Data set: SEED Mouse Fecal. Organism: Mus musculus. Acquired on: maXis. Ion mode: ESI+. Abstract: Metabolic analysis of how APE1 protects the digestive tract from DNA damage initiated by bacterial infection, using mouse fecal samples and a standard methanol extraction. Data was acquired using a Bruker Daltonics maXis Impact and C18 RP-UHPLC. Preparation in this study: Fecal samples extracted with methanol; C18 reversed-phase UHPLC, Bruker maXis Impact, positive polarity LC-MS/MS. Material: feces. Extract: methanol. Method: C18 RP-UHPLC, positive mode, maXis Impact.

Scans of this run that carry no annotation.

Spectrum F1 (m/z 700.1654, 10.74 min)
strong (>30%): 123.0431 137.0602 389.2537 402.2610 431.2824 447.2979 460.3022 467.3113 621.4225 697.6505

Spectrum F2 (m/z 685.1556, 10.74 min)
strong (>30%): 389.2542 409.2692 438.2918 447.2955 467.3136 496.3356 621.4205 679.4648 682.2059 682.4575

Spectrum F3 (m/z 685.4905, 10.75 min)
strong (>30%): 380.2511 389.2553 409.2708 438.2931 447.2983 467.3129 505.3387 563.3835 621.4252 679.4653

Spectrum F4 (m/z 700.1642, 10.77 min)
strong (>30%): 123.0433 181.0854 197.0810 329.1605 375.2406 389.2517 505.3410 621.4263 679.4650 697.6435

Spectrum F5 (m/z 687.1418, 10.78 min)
strong (>30%): 687.1410
weak (<5%): 380.2499 389.2547 409.2709 438.2920 447.2966 467.3120 505.3384 563.3832 679.4644

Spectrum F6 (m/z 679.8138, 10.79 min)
strong (>30%): 380.2496 389.2552 409.2709 438.2920 447.2973 467.3116 496.3326 505.3398 525.3539 621.4225

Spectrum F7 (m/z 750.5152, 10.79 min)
strong (>30%): 750.5152
weak (<5%): 123.0427 197.0816 417.2655 438.2943 475.3097 504.3323 679.4709 701.8136 737.5056

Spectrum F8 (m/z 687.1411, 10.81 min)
strong (>30%): 687.1414
weak (<5%): 389.2544 409.2714 438.2932 447.2974 467.3121 496.3353 505.3390 621.4247 679.4668

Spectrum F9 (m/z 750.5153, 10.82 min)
strong (>30%): 750.5148
weak (<5%): 117.0932 123.0424 175.1352 409.2711 417.2676 447.2939 504.3294 563.3774 737.5095

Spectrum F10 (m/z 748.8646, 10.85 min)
strong (>30%): 123.0445 197.0815 387.2026 389.2533 447.2963 475.3111 505.3393 533.3539 563.3851 737.5043

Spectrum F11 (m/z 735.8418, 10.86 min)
strong (>30%): 735.8405
weak (<5%): 197.0811 419.2657 424.2779 453.2966 467.3141 482.3174 511.3403 687.1392 687.4754

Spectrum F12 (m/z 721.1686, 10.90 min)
strong (>30%): 721.1669
weak (<5%): 117.0931 123.0432 197.0807 255.1234 329.1593 718.4805 718.7292 718.9811 719.2417

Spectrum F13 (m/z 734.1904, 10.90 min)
strong (>30%): 123.0438 389.2587 395.2555 424.2749 438.2904 453.2953 482.3175 511.3419 686.8104 687.1418

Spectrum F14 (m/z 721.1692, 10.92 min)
strong (>30%): 721.1684
weak (<5%): 117.0942 123.0436 181.0859 197.0828 255.1257 409.2760 505.3447 718.4776 718.7336

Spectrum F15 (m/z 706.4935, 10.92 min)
strong (>30%): 706.4931
weak (<5%): 123.0434 255.1263 329.1613 380.2521 409.2740 438.2946 447.2993 467.3155 679.4727

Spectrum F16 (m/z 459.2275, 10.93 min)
strong (>30%): 123.0434 137.0598 179.0733 181.0869 197.0823 255.1245 457.3500
medium (5-30%): 183.0662 253.1438 329.1659

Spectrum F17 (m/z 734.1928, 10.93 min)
strong (>30%): 123.0433 181.0867 197.0805 211.0951 329.1634 389.2592 409.2691 424.2774 482.3182 511.3426

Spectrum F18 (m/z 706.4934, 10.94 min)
strong (>30%): 706.4927
weak (<5%): 117.0931 380.2534 409.2720 438.2944 447.2999 467.3149 496.3357 563.3849 679.4674

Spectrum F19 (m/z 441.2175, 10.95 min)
strong (>30%): 123.0445 137.0601 181.0865 209.0831 237.1135 251.1284 255.1238
medium (5-30%): 179.0711 197.0819 253.1093

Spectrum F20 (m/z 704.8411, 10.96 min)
strong (>30%): 380.2530 389.2581 409.2735 438.2932 447.2987 467.3146 467.8169 496.3354 505.3442 679.4701

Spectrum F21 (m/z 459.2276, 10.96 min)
strong (>30%): 123.0438 137.0594 181.0858 183.0644 193.0854 197.0807 255.1240 269.1399
medium (5-30%): 179.0708 195.1008

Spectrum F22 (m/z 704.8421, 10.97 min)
strong (>30%): 389.2592 409.2743 438.2956 447.2993 467.3151 496.3372 505.3430 563.3840 621.4282 679.4720

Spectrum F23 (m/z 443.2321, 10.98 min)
strong (>30%): 123.0435 137.0608 177.0920 181.0868 183.0655 195.1031 197.0823 209.0834 255.1253 443.2333

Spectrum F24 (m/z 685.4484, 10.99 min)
strong (>30%): 685.4474
weak (<5%): 123.0443 181.0867 195.1036 197.0822 209.0833 237.1136 329.1653 683.3607 683.6053

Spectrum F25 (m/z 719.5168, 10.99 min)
strong (>30%): 117.0935 123.0440 175.1371 409.2726 438.2952 447.3037 495.2747 551.3376 607.4051 663.4619

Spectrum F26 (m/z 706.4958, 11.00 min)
strong (>30%): 706.4954
weak (<5%): 380.2528 389.2606 409.2747 438.2959 447.3014 467.3173 496.3392 505.3456 679.4739

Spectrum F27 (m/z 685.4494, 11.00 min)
strong (>30%): 685.4487
weak (<5%): 123.0452 137.0606 181.0892 195.1029 197.0803 237.1149 255.1236 329.1626 683.6029

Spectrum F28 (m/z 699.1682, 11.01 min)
strong (>30%): 175.1365 380.2519 389.2595 409.2748 438.2950 447.3029 467.3160 496.3392 505.3434 525.3597

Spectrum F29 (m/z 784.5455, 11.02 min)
strong (>30%): 784.5457
weak (<5%): 123.0451 177.1154 197.0814 409.2713 410.2636 468.3078 526.3564 563.3899 737.5100

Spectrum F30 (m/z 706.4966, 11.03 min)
strong (>30%): 706.4964
weak (<5%): 389.2586 409.2744 438.2968 447.3021 467.3199 496.3397 505.3451 621.4318 679.4713
